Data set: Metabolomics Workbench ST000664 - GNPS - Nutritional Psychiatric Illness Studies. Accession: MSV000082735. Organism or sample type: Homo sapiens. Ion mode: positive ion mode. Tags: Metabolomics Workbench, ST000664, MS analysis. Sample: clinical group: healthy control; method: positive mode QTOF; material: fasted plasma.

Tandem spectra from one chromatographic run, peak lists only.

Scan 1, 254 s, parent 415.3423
mz = { 57.0349, 89.0629, 95.0899, 119.0875, 131.0726, 133.0991, 135.0841, 155.0685, 189.0178, 190.0271, 221.0912, 232.9913, 234.8996, 234.9861, 256.9549, 257.2338, 267.2675, 293.0016, 295.0041, 303.0797, 303.0956, 303.1463, 341.3057, 355.1935, 397.2794, 398.2351, 398.3659, 398.3744 };
intensity = { 8, 8, 10, 56, 34, 17, 26, 27, 9, 12, 18, 7, 7, 23, 10, 14, 7, 32, 13, 15, 19, 26, 100, 12, 38, 15, 21, 9 };

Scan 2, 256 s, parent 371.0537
mz = { 59.0626, 71.0872, 83.0490, 101.0595, 111.0449, 116.9682, 118.9863, 129.0547, 147.0648, 148.8907, 161.0330, 195.0355, 232.9801, 241.1846, 250.9961, 259.1906, 259.2072, 266.9980, 268.2674, 268.9582, 293.0069, 310.8843, 310.9994, 326.3440, 329.0063, 329.0299, 353.0480, 371.0529 };
intensity = { 34, 4, 7, 20, 28, 38, 6, 67, 17, 4, 6, 71, 7, 11, 5, 13, 5, 5, 17, 7, 5, 6, 34, 5, 12, 11, 11, 100 };

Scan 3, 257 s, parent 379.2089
mz = { 55.0555, 59.0623, 67.0525, 71.0882, 81.0701, 98.9756, 101.0616, 119.0671, 149.0267, 172.9394, 195.0416, 214.9514, 214.9645, 217.0178, 232.9626, 249.0746, 256.8840, 256.9632, 256.9958, 258.9585, 258.9750, 280.0923, 338.3447, 362.3382, 379.2129 };
intensity = { 4, 4, 9, 9, 10, 6, 14, 3, 100, 22, 4, 49, 32, 42, 13, 42, 18, 18, 50, 36, 15, 9, 20, 37, 16 };

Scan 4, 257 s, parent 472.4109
mz = { 59.0624, 73.0302, 149.0216, 338.2430, 352.2502, 352.2703, 356.2668, 370.2728, 412.2837, 413.2590, 414.2560, 414.2787, 472.4088 };
intensity = { 62, 3, 4, 10, 12, 20, 2, 8, 13, 20, 9, 5, 100 };

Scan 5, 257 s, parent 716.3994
mz = { 119.0866, 129.0558, 133.0636, 233.1037, 245.1052, 253.1237, 253.1315, 271.1362, 277.1064, 285.1627, 395.2178, 411.1884, 413.2144, 417.2260, 421.2026, 431.2263, 497.1969, 497.2155, 539.2857, 549.0240, 563.2807, 565.2630, 565.2996, 573.3918, 654.1605, 699.3714, 699.5303, 716.3974 };
intensity = { 21, 1, 4, 1, 4, 1, 2, 1, 4, 7, 7, 2, 3, 3, 1, 18, 4, 4, 3, 1, 21, 1, 29, 6, 2, 94, 7, 100 };

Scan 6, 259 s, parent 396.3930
mz = { 55.0571, 57.0724, 59.0629, 60.0658, 71.0867, 73.0641, 83.0506, 101.0613, 113.1346, 119.0738, 121.0298, 149.0232, 249.0720, 256.9617, 261.1525, 336.0059, 336.0752, 336.3259, 338.3396, 360.1801, 361.2054, 361.3395, 378.2042, 379.1627, 379.2117, 379.2782, 379.3103, 396.3922 };
intensity = { 5, 8, 68, 3, 3, 1, 1, 11, 7, 4, 3, 100, 6, 2, 15, 2, 2, 4, 4, 2, 3, 2, 2, 2, 45, 4, 9, 50 };

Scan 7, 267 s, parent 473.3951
mz = { 59.0630, 116.9672, 195.0375, 237.0860, 237.1040, 279.0809, 279.0929, 413.2651, 414.2623, 473.3922 };
intensity = { 97, 6, 38, 9, 3, 3, 19, 7, 5, 100 };

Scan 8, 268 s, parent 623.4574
mz = { 59.0632, 195.0355, 237.0796, 540.2430, 545.2770, 587.4850, 623.4521 };
intensity = { 15, 3, 1, 6, 15, 4, 100 };

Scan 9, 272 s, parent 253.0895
mz = { 59.0626, 88.9378, 114.9520, 116.9682, 134.9787, 152.9886, 195.0355, 253.0899 };
intensity = { 41, 2, 2, 55, 6, 2, 100, 10 };

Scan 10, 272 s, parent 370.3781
mz = { 59.0630, 83.0890, 97.1016, 103.0785, 148.8844, 212.2403, 227.1333, 312.3225, 325.3272, 327.0817, 335.2579, 353.3328, 370.3809 };
intensity = { 100, 4, 2, 1, 4, 6, 10, 16, 35, 14, 2, 20, 80 };

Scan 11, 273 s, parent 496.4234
mz = { 89.0611, 104.1096, 133.0856, 177.1125, 184.0727, 283.1736, 374.2703, 376.2881, 377.2820, 377.3026, 394.2990, 434.2500, 436.3086, 437.3145, 438.3204, 454.3156, 478.3263, 479.3989, 496.4198 };
intensity = { 2, 1, 3, 2, 2, 13, 3, 44, 1, 3, 12, 2, 100, 11, 1, 3, 1, 6, 23 };

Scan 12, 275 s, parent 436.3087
mz = { 98.9764, 113.0603, 127.1551, 149.0237, 242.1307, 372.2543, 374.2744, 376.2873, 377.2937, 391.2771, 392.2923, 394.2993, 412.3184, 419.3202, 419.3554, 436.3077 };
intensity = { 3, 1, 1, 2, 1, 1, 8, 57, 1, 1, 1, 13, 1, 2, 1, 100 };
